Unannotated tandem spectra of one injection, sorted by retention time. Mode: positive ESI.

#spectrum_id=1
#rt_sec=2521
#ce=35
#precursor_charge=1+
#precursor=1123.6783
|m/z|Relative intensity|
|:-:|:-:|
|863.5267|3|
|994.5446|7|
|1037.6616|4|
|1065.5903|100|
|1066.6221|2|
|1095.6288|4|
|1105.6067|24|
//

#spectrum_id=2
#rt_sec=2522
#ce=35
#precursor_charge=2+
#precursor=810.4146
|m/z|Relative intensity|
|:-:|:-:|
|666.0749|20|
|679.8428|58|
|680.5618|45|
|722.3603|15|
|723.1708|12|
|736.3025|100|
|737.0882|86|
|787.8361|17|
|788.5873|16|
|1065.4194|12|
|1164.4961|32|
|1165.5448|19|
|1221.5385|16|
|1222.6191|10|
//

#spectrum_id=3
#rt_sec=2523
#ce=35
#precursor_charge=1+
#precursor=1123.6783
|m/z|Relative intensity|
|:-:|:-:|
|863.6147|2|
|994.5236|8|
|1037.6077|4|
|1065.5876|100|
|1095.5604|3|
|1105.6158|25|
//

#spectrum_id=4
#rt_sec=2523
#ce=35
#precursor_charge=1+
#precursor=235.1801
|m/z|Relative intensity|
|:-:|:-:|
|86.0133|100|
|87.1158|5|
//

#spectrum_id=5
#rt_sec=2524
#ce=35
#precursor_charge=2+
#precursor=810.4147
|m/z|Relative intensity|
|:-:|:-:|
|666.0815|22|
|680.0516|82|
|680.9382|12|
|722.5947|21|
|727.6107|9|
|736.3600|100|
|737.0529|81|
|788.0845|27|
|994.4094|10|
|1065.4205|16|
|1066.4001|11|
|1164.5005|30|
|1165.5803|20|
|1221.5071|14|
//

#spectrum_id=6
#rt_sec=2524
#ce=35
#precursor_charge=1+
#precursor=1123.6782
|m/z|Relative intensity|
|:-:|:-:|
|863.4722|3|
|994.4973|7|
|1037.5842|4|
|1065.6084|100|
|1066.5737|2|
|1095.6407|4|
|1105.6272|24|
//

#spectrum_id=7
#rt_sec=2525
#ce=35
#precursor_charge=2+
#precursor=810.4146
|m/z|Relative intensity|
|:-:|:-:|
|665.8486|8|
|666.5587|7|
|679.7438|33|
|680.4870|30|
|722.3745|7|
|723.1174|8|
|736.5240|100|
|737.4930|20|
|787.8140|11|
|793.5494|10|
|1065.4150|8|
|1164.5194|19|
|1165.4968|12|
|1221.5505|8|
//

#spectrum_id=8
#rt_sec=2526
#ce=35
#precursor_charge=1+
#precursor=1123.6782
|m/z|Relative intensity|
|:-:|:-:|
|863.4225|3|
|994.5024|7|
|1037.5649|4|
|1065.5693|100|
|1066.5396|3|
|1095.6433|3|
|1105.6294|24|
//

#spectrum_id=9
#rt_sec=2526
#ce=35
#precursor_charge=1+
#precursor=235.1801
|m/z|Relative intensity|
|:-:|:-:|
|86.0182|100|
|87.0271|5|
//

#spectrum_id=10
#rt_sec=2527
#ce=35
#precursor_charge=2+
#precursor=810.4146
|m/z|Relative intensity|
|:-:|:-:|
|666.1092|21|
|680.0187|88|
|680.8915|13|
|722.4840|15|
|723.1415|12|
|736.3622|100|
|737.0615|80|
|787.8265|13|
|788.5502|18|
|793.7097|10|
|1065.4412|15|
|1164.5590|31|
|1165.5286|16|
|1221.6201|16|
//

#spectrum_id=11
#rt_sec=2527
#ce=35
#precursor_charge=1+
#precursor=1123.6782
|m/z|Relative intensity|
|:-:|:-:|
|863.4036|3|
|994.5203|8|
|1037.6147|5|
|1065.5850|100|
|1066.5334|2|
|1095.5886|3|
|1105.5959|24|
//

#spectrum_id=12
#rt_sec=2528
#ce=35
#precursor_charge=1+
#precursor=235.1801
|m/z|Relative intensity|
|:-:|:-:|
|86.0245|100|
|87.0955|5|
//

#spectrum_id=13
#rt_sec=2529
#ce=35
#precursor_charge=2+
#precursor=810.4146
|m/z|Relative intensity|
|:-:|:-:|
|666.0811|23|
|680.0165|91|
|680.9350|11|
|722.4013|14|
|723.0571|13|
|736.3323|100|
|737.0751|78|
|787.7350|11|
|788.5761|14|
|793.1785|10|
|1065.4375|12|
|1164.5166|30|
|1165.4591|17|
|1221.5353|15|
//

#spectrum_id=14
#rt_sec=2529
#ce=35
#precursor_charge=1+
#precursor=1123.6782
|m/z|Relative intensity|
|:-:|:-:|
|863.5425|3|
|994.6259|7|
|1037.5841|4|
|1065.5874|100|
|1095.7200|3|
|1105.6470|24|
//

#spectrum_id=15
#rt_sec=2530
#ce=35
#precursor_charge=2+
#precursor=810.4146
|m/z|Relative intensity|
|:-:|:-:|
|665.8658|9|
|666.5952|7|
|680.0449|56|
|680.9655|8|
|722.4680|10|
|723.1365|7|
|736.5400|100|
|737.4276|15|
|788.0624|15|
|793.1820|8|
|1065.4290|8|
|1164.5278|17|
|1165.5302|13|
|1221.5757|9|
//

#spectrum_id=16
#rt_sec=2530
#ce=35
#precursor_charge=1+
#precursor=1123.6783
|m/z|Relative intensity|
|:-:|:-:|
|863.6062|2|
|994.6913|7|
|1037.5894|4|
|1065.6434|100|
|1095.5378|3|
|1105.6094|24|
//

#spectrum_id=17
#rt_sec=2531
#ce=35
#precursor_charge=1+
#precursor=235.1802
|m/z|Relative intensity|
|:-:|:-:|
|86.0265|100|
|87.0215|5|
//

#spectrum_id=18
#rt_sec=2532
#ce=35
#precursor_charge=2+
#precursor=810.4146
|m/z|Relative intensity|
|:-:|:-:|
|665.8477|10|
|666.5645|8|
|679.7537|31|
|680.5067|28|
|722.3841|8|
|723.0430|7|
|736.5690|100|
|737.4965|11|
|788.0600|19|
|793.4815|9|
|1065.4873|9|
|1164.5144|21|
|1165.5093|11|
|1221.6099|9|
//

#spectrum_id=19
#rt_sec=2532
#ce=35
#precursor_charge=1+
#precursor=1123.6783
|m/z|Relative intensity|
|:-:|:-:|
|863.4812|3|
|994.5621|8|
|1037.6183|4|
|1065.5885|100|
|1095.6432|3|
|1105.6417|24|
//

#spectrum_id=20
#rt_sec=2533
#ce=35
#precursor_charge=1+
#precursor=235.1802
|m/z|Relative intensity|
|:-:|:-:|
|86.0562|100|
|87.1263|5|
//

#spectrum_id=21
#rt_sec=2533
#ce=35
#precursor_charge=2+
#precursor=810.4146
|m/z|Relative intensity|
|:-:|:-:|
|666.0531|21|
|680.0291|72|
|681.0722|14|
|722.3871|12|
|723.2171|10|
|736.3234|100|
|737.0924|68|
|787.7890|13|
|788.5535|15|
|793.1929|12|
|1065.3613|12|
|1164.4508|31|
|1165.4990|17|
|1221.4670|11|
//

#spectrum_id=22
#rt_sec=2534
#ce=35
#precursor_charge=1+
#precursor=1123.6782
|m/z|Relative intensity|
|:-:|:-:|
|863.5098|3|
|994.5977|6|
|1037.6851|4|
|1065.6304|100|
|1095.5945|4|
|1105.6038|25|
//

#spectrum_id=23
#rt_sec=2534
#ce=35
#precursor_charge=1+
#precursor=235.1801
|m/z|Relative intensity|
|:-:|:-:|
|85.9826|100|
|87.1054|6|
//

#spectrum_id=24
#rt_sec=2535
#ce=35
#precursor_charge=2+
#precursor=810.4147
|m/z|Relative intensity|
|:-:|:-:|
|665.8836|14|
|666.5505|13|
|679.7994|61|
|680.5934|47|
|722.3929|15|
|723.1088|10|
|736.3621|100|
|737.0563|81|
|788.1580|27|
|793.1519|15|
|1065.3914|15|
|1164.4973|29|
|1165.5200|20|
|1221.4684|14|
//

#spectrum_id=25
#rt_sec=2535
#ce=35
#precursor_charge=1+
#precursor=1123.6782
|m/z|Relative intensity|
|:-:|:-:|
|863.4832|3|
|994.5598|8|
|1037.6375|4|
|1065.5627|100|
|1095.5660|3|
|1105.6035|24|
//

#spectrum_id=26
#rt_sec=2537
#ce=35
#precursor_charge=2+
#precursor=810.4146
|m/z|Relative intensity|
|:-:|:-:|
|665.8193|8|
|666.5390|8|
|679.7302|33|
|680.5629|30|
|722.5978|15|
|736.5882|100|
|737.4774|11|
|788.0394|14|
|793.2371|7|
|1065.4492|8|
|1164.4780|18|
|1165.4833|12|
|1221.5579|9|
|1222.5393|6|
//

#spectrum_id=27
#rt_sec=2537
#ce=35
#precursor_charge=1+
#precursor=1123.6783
|m/z|Relative intensity|
|:-:|:-:|
|863.4779|2|
|994.5802|8|
|1037.6096|4|
|1065.6025|100|
|1095.6001|3|
|1105.6514|22|
//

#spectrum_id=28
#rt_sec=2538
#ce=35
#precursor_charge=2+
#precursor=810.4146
|m/z|Relative intensity|
|:-:|:-:|
|666.1012|25|
|679.8332|65|
|680.4431|31|
|681.0635|12|
|722.7042|19|
|736.3403|100|
|737.0614|85|
|787.8939|17|
|788.5973|17|
|793.0886|11|
|1065.4565|14|
|1164.4988|37|
|1165.4674|18|
|1221.6292|13|
//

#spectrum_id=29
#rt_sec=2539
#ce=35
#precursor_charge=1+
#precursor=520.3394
|m/z|Relative intensity|
|:-:|:-:|
|184.1625|36|
|502.3471|100|
//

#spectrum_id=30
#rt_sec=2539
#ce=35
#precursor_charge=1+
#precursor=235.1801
|m/z|Relative intensity|
|:-:|:-:|
|86.0562|100|
|87.0462|5|
//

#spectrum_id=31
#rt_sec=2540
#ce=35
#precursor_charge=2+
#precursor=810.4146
|m/z|Relative intensity|
|:-:|:-:|
|666.1680|23|
|679.7977|51|
|680.6077|43|
|722.3508|10|
|723.0967|10|
|736.3675|100|
|737.0782|78|
|787.7775|13|
|788.5795|17|
|793.4340|15|
|1065.4866|12|
|1164.6251|26|
|1165.4988|14|
|1221.5669|11|
//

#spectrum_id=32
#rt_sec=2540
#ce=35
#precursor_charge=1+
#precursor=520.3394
|m/z|Relative intensity|
|:-:|:-:|
|184.0995|38|
|502.3179|100|
//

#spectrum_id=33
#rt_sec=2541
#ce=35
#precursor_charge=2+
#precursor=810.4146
|m/z|Relative intensity|
|:-:|:-:|
|666.0755|20|
|679.8475|57|
|680.5298|50|
|722.6127|25|
|736.3322|100|
|737.1091|87|
|787.8389|21|
|788.5834|19|
|793.6011|10|
|1065.4498|14|
|1164.5146|35|
|1165.5153|19|
|1221.5189|15|
|1222.5426|11|
//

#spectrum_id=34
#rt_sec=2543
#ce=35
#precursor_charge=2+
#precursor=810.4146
|m/z|Relative intensity|
|:-:|:-:|
|666.2977|29|
|679.8464|57|
|680.5364|45|
|722.3547|14|
|723.1048|13|
|727.7040|9|
|736.2516|92|
|737.0292|100|
|788.1021|31|
|793.5733|13|
|1065.4452|14|
|1164.5684|37|
|1165.5659|18|
|1221.5389|16|
//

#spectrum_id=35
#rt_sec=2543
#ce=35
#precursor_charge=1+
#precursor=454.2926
|m/z|Relative intensity|
|:-:|:-:|
|282.3824|2|
|313.3273|71|
|393.0506|5|
|436.1951|100|
//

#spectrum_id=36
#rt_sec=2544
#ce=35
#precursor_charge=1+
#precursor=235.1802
|m/z|Relative intensity|
|:-:|:-:|
|86.0052|100|
|87.1404|5|
//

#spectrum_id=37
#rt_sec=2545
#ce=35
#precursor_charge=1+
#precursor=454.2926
|m/z|Relative intensity|
|:-:|:-:|
|313.3441|64|
|393.1616|6|
|436.1104|100|
//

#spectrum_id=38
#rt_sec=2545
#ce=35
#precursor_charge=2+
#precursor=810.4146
|m/z|Relative intensity|
|:-:|:-:|
|666.0093|13|
|679.7887|41|
|680.4269|13|
|722.3550|11|
|727.6422|5|
|736.4250|100|
|787.8635|14|
|788.4851|4|
|793.1201|8|
|994.4014|6|
|1065.3911|9|
|1164.5570|25|
|1165.6820|5|
|1221.5034|10|
//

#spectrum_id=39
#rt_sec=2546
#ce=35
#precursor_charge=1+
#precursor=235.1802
|m/z|Relative intensity|
|:-:|:-:|
|86.0311|100|
|87.0735|4|
//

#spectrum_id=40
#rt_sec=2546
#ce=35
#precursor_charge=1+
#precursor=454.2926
|m/z|Relative intensity|
|:-:|:-:|
|313.3303|65|
|314.3190|4|
|393.1374|6|
|436.1177|100|
|437.1634|3|
//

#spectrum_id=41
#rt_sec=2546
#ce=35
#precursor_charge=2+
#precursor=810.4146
|m/z|Relative intensity|
|:-:|:-:|
|666.0730|14|
|679.9736|60|
|722.5759|16|
|727.9974|4|
|735.8500|10|
|736.5255|100|
|787.9916|21|
|793.1168|9|
|801.6992|7|
|994.4277|5|
|1065.4602|11|
|1164.4663|29|
|1165.5736|8|
|1221.5488|13|
//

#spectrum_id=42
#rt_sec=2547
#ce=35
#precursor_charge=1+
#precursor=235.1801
|m/z|Relative intensity|
|:-:|:-:|
|86.0473|100|
|87.1040|5|
//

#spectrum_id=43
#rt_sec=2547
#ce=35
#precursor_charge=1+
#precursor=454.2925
|m/z|Relative intensity|
|:-:|:-:|
|313.3213|68|
|393.1570|6|
|436.1458|100|
//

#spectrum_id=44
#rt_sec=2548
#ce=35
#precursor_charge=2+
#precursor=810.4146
|m/z|Relative intensity|
|:-:|:-:|
|666.0755|16|
|679.8329|51|
|680.4706|11|
|722.5534|16|
|736.3376|100|
|736.9713|22|
|787.7621|15|
|788.4464|7|
|793.5485|7|
|801.6624|6|
|1065.4537|12|
|1164.5165|30|
|1165.5498|8|
|1221.5457|15|
//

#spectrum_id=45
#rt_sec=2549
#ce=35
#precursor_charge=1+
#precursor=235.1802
|m/z|Relative intensity|
|:-:|:-:|
|86.0060|100|
|87.1256|6|
//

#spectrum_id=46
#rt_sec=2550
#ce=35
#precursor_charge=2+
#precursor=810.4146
|m/z|Relative intensity|
|:-:|:-:|
|666.0521|16|
|679.7199|43|
|680.4282|16|
|722.5294|15|
|735.8690|9|
|736.5131|100|
|787.8391|12|
|788.4793|5|
|793.3364|10|
|994.4214|6|
|1065.5686|11|
|1164.4937|26|
|1165.5281|7|
|1221.5153|13|
//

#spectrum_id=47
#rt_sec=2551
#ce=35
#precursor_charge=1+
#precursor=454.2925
|m/z|Relative intensity|
|:-:|:-:|
|313.2772|69|
|393.1736|5|
|436.0653|100|
//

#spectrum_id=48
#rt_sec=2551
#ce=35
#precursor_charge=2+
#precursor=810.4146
|m/z|Relative intensity|
|:-:|:-:|
|666.0451|13|
|679.8962|54|
|722.5228|18|
|727.6425|5|
|736.4622|100|
|787.8384|11|
|793.1828|10|
|801.6556|7|
|994.4467|5|
|1065.4374|9|
|1164.4712|24|
|1165.5872|7|
|1221.4204|10|
|1222.5287|5|
//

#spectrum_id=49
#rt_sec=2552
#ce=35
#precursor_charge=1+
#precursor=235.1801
|m/z|Relative intensity|
|:-:|:-:|
|86.0193|100|
|87.0549|5|
//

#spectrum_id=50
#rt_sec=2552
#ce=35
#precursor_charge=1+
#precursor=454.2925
|m/z|Relative intensity|
|:-:|:-:|
|313.3340|67|
|314.2538|2|
|393.2021|4|
|436.1155|100|
|437.1681|2|
//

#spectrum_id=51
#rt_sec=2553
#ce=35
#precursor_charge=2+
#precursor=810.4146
|m/z|Relative intensity|
|:-:|:-:|
|665.9854|18|
|679.8262|54|
|680.4673|11|
|722.5692|16|
|727.7699|6|
|736.3402|100|
|736.9689|22|
|787.9700|22|
|793.1109|8|
|801.5361|5|
|1065.4443|12|
|1164.4323|31|
|1165.6061|7|
|1221.4991|15|
//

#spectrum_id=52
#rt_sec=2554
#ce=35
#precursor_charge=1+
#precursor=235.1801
|m/z|Relative intensity|
|:-:|:-:|
|86.0272|100|
|87.1400|5|
//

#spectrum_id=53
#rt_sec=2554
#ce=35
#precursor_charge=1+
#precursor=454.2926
|m/z|Relative intensity|
|:-:|:-:|
|313.3348|74|
|314.2351|2|
|393.0583|5|
|436.0919|100|
|437.1897|2|
//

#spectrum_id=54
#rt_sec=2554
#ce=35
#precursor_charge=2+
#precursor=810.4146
|m/z|Relative intensity|
|:-:|:-:|
|666.0746|19|
|679.9465|62|
|722.4290|11|
|727.6546|5|
|736.4871|100|
|787.7662|13|
|788.5165|5|
|793.3059|9|
|801.6107|6|
|1065.4160|11|
|1164.5476|25|
|1165.5870|8|
|1221.4773|13|
|1222.5620|5|
//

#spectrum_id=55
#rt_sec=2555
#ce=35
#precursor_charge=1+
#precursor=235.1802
|m/z|Relative intensity|
|:-:|:-:|
|86.0138|100|
|87.1449|6|
//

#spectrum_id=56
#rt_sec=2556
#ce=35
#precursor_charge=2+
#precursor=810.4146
|m/z|Relative intensity|
|:-:|:-:|
|666.0319|23|
|680.0560|88|
|680.9523|13|
|722.4423|11|
|723.0701|14|
|736.3093|100|
|737.0631|90|
|787.8340|16|
|788.6838|17|
|793.1472|10|
|1065.4045|16|
|1164.4751|31|
|1165.5619|19|
|1221.5393|14|
//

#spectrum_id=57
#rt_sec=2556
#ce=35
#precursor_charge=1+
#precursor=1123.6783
|m/z|Relative intensity|
|:-:|:-:|
|863.5078|2|
|994.5114|7|
|1037.5406|5|
|1065.5936|100|
|1095.6104|4|
|1105.6433|23|
//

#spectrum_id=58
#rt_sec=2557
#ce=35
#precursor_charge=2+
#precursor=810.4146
|m/z|Relative intensity|
|:-:|:-:|
|666.1055|14|
|679.8698|33|
|680.5229|27|
|722.6347|17|
|736.5911|100|
|737.5057|11|
|787.8462|9|
|788.6307|8|
|793.1343|6|
|1065.4548|9|
|1164.5188|18|
|1165.5449|11|
|1221.5754|9|
|1222.6277|7|
//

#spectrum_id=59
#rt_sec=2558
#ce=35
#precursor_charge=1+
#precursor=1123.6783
|m/z|Relative intensity|
|:-:|:-:|
|863.4869|2|
|994.5984|6|
|1037.5706|5|
|1065.5797|100|
|1095.5542|4|
|1105.6162|24|
//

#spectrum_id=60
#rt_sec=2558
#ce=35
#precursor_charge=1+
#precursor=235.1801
|m/z|Relative intensity|
|:-:|:-:|
|86.0284|100|
|87.0969|5|
//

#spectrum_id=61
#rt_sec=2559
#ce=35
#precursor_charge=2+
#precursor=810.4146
|m/z|Relative intensity|
|:-:|:-:|
|666.2285|29|
|679.8434|56|
|680.5707|45|
|722.6033|24|
|727.6428|10|
|736.3024|100|
|737.1167|87|
|788.0474|28|
|793.1730|10|
|1065.4276|13|
|1164.4865|30|
|1165.4889|18|
|1166.4707|7|
|1221.5430|15|
//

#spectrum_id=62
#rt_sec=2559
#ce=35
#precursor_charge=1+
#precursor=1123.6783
|m/z|Relative intensity|
|:-:|:-:|
|863.6488|2|
|994.5459|7|
|1037.5967|4|
|1065.5782|100|
|1095.6699|3|
|1105.6046|24|
//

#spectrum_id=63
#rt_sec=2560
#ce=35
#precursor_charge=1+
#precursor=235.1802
|m/z|Relative intensity|
|:-:|:-:|
|85.9822|100|
|86.9752|6|
//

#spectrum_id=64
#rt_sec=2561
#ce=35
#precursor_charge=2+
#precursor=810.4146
|m/z|Relative intensity|
|:-:|:-:|
|665.8942|15|
|666.5786|14|
|680.0478|86|
|681.1181|10|
|722.3807|9|
|723.1442|13|
|736.3146|100|
|737.0663|76|
|788.1354|25|
|793.5618|12|
|1065.3901|13|
|1164.4930|28|
|1165.4751|15|
|1221.5356|13|
//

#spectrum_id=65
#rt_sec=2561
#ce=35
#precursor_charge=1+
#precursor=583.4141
|m/z|Relative intensity|
|:-:|:-:|
|207.1387|3|
|209.1264|4|
|221.1617|14|
|247.2389|3|
|364.2847|3|
|375.4028|3|
|377.2460|4|
|385.4070|5|
|399.3381|5|
|425.3641|11|
|477.3406|5|
|491.3553|100|
|509.3386|3|
|565.3344|15|
//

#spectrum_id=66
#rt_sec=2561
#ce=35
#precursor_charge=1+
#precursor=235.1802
|m/z|Relative intensity|
|:-:|:-:|
|86.0183|100|
|87.0002|5|
//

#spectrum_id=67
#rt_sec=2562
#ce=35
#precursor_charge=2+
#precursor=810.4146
|m/z|Relative intensity|
|:-:|:-:|
|665.9844|18|
|679.7957|45|
|680.4112|18|
|722.3351|12|
|735.7769|5|
|736.5185|100|
|787.8609|13|
|793.5069|6|
|801.6730|7|
|994.3726|6|
|1065.4650|10|
|1164.5200|26|
|1165.6713|9|
|1221.4785|13|
//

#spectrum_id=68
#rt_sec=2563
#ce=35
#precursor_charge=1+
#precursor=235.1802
|m/z|Relative intensity|
|:-:|:-:|
|86.0037|100|
|87.1080|5|
//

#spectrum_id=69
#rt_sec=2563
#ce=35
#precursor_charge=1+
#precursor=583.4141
|m/z|Relative intensity|
|:-:|:-:|
|209.1994|3|
|221.1094|13|
|247.1696|2|
|364.3561|4|
|375.3443|3|
|377.2416|4|
|385.2822|4|
|399.4548|5|
|425.2977|10|
|477.3406|4|
|491.3080|100|
|492.4312|6|
|565.3470|10|
|566.3848|5|
//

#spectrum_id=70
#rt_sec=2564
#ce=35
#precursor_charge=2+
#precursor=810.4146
|m/z|Relative intensity|
|:-:|:-:|
|665.9714|16|
|679.9501|55|
|722.5665|15|
|728.0969|5|
|735.8539|9|
|736.5285|100|
|788.0428|18|
|793.0335|5|
|793.6959|6|
|994.3986|6|
|1065.4585|13|
|1164.5266|30|
|1165.6421|7|
|1221.5642|14|
//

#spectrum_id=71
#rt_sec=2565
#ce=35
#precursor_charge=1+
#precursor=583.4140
|m/z|Relative intensity|
|:-:|:-:|
|207.1935|2|
|209.2064|3|
|221.1230|14|
|275.3326|2|
|364.2668|3|
|377.1485|4|
|385.3325|4|
|399.2854|6|
|425.3226|10|
|477.3572|4|
|491.3255|100|
|492.4298|10|
|565.4283|11|
|566.4603|5|
//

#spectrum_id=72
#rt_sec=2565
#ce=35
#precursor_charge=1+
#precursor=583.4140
|m/z|Relative intensity|
|:-:|:-:|
|207.1804|6|
|209.1880|7|
|221.1888|17|
|222.1590|8|
|377.2847|8|
|378.3036|9|
|385.3314|6|
|386.4324|6|
|425.4487|7|
|426.3452|8|
|491.3743|63|
|492.4044|100|
|565.4668|21|
|566.4594|29|
//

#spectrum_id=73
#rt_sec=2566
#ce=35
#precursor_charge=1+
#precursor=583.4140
|m/z|Relative intensity|
|:-:|:-:|
|203.2452|3|
|209.1622|3|
|221.1218|15|
|364.3109|5|
|375.2298|3|
|377.2766|4|
|385.3293|3|
|399.3217|6|
|425.3698|9|
|477.2976|5|
|491.3146|100|
|492.3463|9|
|565.4882|9|
|566.5390|4|
//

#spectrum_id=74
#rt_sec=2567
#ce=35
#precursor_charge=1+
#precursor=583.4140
|m/z|Relative intensity|
|:-:|:-:|
|207.1438|10|
|209.1808|9|
|221.1517|25|
|235.2781|8|
|377.2968|11|
|378.3528|9|
|425.3252|15|
|426.3066|10|
|477.3188|10|
|478.3712|9|
|491.3441|91|
|492.3897|100|
|565.4333|38|
|566.4041|43|
//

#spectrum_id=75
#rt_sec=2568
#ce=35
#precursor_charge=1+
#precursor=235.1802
|m/z|Relative intensity|
|:-:|:-:|
|86.0477|100|
|87.1307|4|
//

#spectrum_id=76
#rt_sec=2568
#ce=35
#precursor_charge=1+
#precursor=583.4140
|m/z|Relative intensity|
|:-:|:-:|
|209.2039|4|
|221.1787|14|
|247.1844|3|
|275.1970|2|
|364.3042|3|
|377.3354|4|
|385.4527|4|
|399.3312|6|
|425.3429|9|
|477.2551|4|
|491.3200|100|
|492.3909|10|
|565.4048|11|
|566.3925|7|
//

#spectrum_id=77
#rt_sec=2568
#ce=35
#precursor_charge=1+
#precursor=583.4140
|m/z|Relative intensity|
|:-:|:-:|
|221.1920|16|
|222.1992|7|
|376.3199|6|
|377.3289|7|
|378.2863|9|
|399.2048|7|
|425.3704|9|
|426.2999|12|
|478.4428|7|
|491.3666|37|
|492.3904|100|
|548.3548|7|
|565.3889|14|
|566.4973|42|
//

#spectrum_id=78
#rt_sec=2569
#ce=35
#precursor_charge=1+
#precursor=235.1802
|m/z|Relative intensity|
|:-:|:-:|
|86.0517|100|
|87.0337|5|
//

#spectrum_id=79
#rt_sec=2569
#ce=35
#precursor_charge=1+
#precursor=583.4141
|m/z|Relative intensity|
|:-:|:-:|
|207.1553|2|
|209.1814|3|
|221.1140|11|
|247.2132|3|
|364.3441|4|
|377.2832|4|
|385.4041|3|
|399.3751|5|
|425.3256|8|
|477.2806|5|
|491.3607|100|
|492.3810|10|
|565.4039|8|
|566.5457|4|
//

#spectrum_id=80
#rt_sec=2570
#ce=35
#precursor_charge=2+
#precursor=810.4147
|m/z|Relative intensity|
|:-:|:-:|
|665.8608|17|
|666.4942|5|
|679.7662|52|
|680.4101|12|
|722.4717|14|
|735.8460|6|
|736.5117|100|
|788.0021|21|
|793.5665|6|
|994.3419|6|
|1065.5013|11|
|1164.4664|29|
|1165.5037|8|
|1221.5687|12|
//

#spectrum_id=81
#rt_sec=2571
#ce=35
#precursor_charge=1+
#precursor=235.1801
|m/z|Relative intensity|
|:-:|:-:|
|86.0499|100|
|87.1267|5|
//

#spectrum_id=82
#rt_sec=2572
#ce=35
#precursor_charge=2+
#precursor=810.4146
|m/z|Relative intensity|
|:-:|:-:|
|665.9948|19|
|679.9413|63|
|722.3452|14|
|723.0700|5|
|736.3412|100|
|736.9625|21|
|787.8590|16|
|793.2075|12|
|801.6884|7|
|994.3591|5|
|1065.4006|13|
|1164.5111|28|
|1165.5701|8|
|1221.5427|12|
//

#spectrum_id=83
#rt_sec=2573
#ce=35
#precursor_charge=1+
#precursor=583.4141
|m/z|Relative intensity|
|:-:|:-:|
|203.1342|3|
|209.2662|4|
|221.1719|17|
|247.0745|3|
|375.2827|4|
|377.1993|4|
|385.4165|5|
|399.3958|6|
|425.3834|10|
|477.3362|5|
|491.4075|100|
|492.4266|12|
|565.4451|9|
|566.4399|6|
//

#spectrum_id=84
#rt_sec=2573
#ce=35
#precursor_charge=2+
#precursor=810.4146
|m/z|Relative intensity|
|:-:|:-:|
|666.0102|15|
|679.7496|42|
|680.4183|12|
|722.5236|14|
|736.4420|100|
|787.8453|13|
|788.5042|5|
|793.0418|6|
|801.6840|7|
|994.3503|6|
|1065.4536|9|
|1164.5343|24|
|1165.5236|7|
|1221.5857|11|
//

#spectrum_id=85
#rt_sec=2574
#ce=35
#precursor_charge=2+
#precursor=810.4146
|m/z|Relative intensity|
|:-:|:-:|
|665.8430|16|
|666.5574|12|
|680.0655|93|
|681.0406|10|
|722.6840|23|
|736.3336|100|
|737.0397|83|
|788.0440|22|
|793.4091|11|
|1065.3879|11|
|1164.4878|33|
|1165.5260|20|
|1221.4678|12|
|1222.5295|10|
//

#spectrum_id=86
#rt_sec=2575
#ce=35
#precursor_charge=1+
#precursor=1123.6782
|m/z|Relative intensity|
|:-:|:-:|
|863.4470|3|
|994.5222|8|
|1037.6592|4|
|1065.5898|100|
|1095.5790|3|
|1105.5980|23|
//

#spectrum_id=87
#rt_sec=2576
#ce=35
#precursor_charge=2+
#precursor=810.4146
|m/z|Relative intensity|
|:-:|:-:|
|665.8307|6|
|666.4560|8|
|679.7692|30|
|680.5058|27|
|722.6318|10|
|736.5784|100|
|737.5140|10|
|788.0761|15|
|793.2550|7|
|1065.4149|8|
|1164.5176|20|
|1165.5446|11|
|1221.5986|10|
|1222.5668|5|
//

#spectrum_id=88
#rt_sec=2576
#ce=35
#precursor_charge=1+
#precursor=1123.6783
|m/z|Relative intensity|
|:-:|:-:|
|863.5203|2|
|994.5568|7|
|1037.5861|5|
|1065.6099|100|
|1095.6157|3|
|1105.6119|26|
//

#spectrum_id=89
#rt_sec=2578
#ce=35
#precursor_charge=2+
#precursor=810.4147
|m/z|Relative intensity|
|:-:|:-:|
|666.0930|16|
|679.7606|30|
|680.5881|31|
|722.6008|10|
|727.7034|5|
|736.5676|100|
|737.5403|12|
|787.8943|8|
|788.5395|9|
|793.1390|5|
|1065.3875|7|
|1164.6080|17|
|1165.5098|10|
|1221.6101|10|
//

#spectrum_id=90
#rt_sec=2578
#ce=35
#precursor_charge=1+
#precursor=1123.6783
|m/z|Relative intensity|
|:-:|:-:|
|863.4950|3|
|994.5552|7|
|1037.5739|4|
|1065.5724|100|
|1066.4855|2|
|1095.5920|3|
|1105.6115|25|
//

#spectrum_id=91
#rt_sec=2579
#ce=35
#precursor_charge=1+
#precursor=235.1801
|m/z|Relative intensity|
|:-:|:-:|
|86.0543|100|
|87.0526|5|
//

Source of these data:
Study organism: Cucurbita maxima
Acquired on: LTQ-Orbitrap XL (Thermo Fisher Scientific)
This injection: organism: Cucurbita maxima; isolate: KDRI2022_SE67_CM0001; treatment: boiled; tissue: fruit
Dataset: LC-MS analysis of boiled squash
